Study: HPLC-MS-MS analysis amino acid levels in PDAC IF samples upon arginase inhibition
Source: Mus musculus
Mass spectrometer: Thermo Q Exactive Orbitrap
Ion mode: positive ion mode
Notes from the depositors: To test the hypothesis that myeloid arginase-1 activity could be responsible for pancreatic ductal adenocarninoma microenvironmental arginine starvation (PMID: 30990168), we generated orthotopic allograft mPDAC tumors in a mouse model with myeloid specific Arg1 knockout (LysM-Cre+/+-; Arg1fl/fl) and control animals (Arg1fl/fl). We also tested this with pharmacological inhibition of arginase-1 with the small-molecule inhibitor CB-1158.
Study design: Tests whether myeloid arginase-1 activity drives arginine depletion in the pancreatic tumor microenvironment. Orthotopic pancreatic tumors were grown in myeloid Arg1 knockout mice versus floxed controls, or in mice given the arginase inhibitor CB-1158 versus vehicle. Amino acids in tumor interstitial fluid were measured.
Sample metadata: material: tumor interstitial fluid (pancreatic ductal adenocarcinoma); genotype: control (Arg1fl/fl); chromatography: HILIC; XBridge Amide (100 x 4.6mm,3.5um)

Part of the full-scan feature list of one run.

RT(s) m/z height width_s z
210 470.2441 5.2e4 10 -
210 363.2892 2.7e4 9 -
212 416.2669 3.0e5 10 1
212 480.1562 2.9e5 11 1
212 462.1460 1.6e5 16 1
212 463.1298 1.5e5 11 1
212 414.2272 1.1e5 7 -
212 366.3725 1.1e5 7 -
212 441.7869 9.9e4 9 2
212 488.3243 9.0e4 11 -
212 385.3459 8.9e4 7 -
212 83.0626 8.0e4 27 -
212 378.2297 6.8e4 6 -
212 488.3937 6.3e4 10 -
212 420.3316 6.2e4 11 -
212 411.1701 5.7e4 9 -
212 445.9696 4.9e4 9 -
212 391.2838 4.9e4 9 -
212 372.2409 4.6e4 10 -
212 486.4513 3.8e4 7 -
212 371.3151 3.6e4 12 -
212 444.4039 3.6e4 9 -
212 334.4785 3.6e4 6 -
212 405.2733 3.2e4 10 -
213 226.1799 5.8e5 7 1
213 346.3312 2.6e5 28 -
213 209.1534 2.5e5 8 -
213 337.2734 2.1e5 14 1
213 263.1277 1.4e5 21 -
213 355.3678 1.3e5 6 -
213 173.1323 1.2e5 8 -
213 198.1850 1.1e5 8 -
213 208.1693 1.0e5 7 -
213 209.1772 9.7e4 7 -
213 488.4328 9.5e4 13 1
213 191.1427 8.6e4 10 -
213 428.1982 7.9e4 9 -
213 496.3748 7.1e4 10 1
213 480.4022 6.8e4 13 -
213 181.1585 6.5e4 6 -
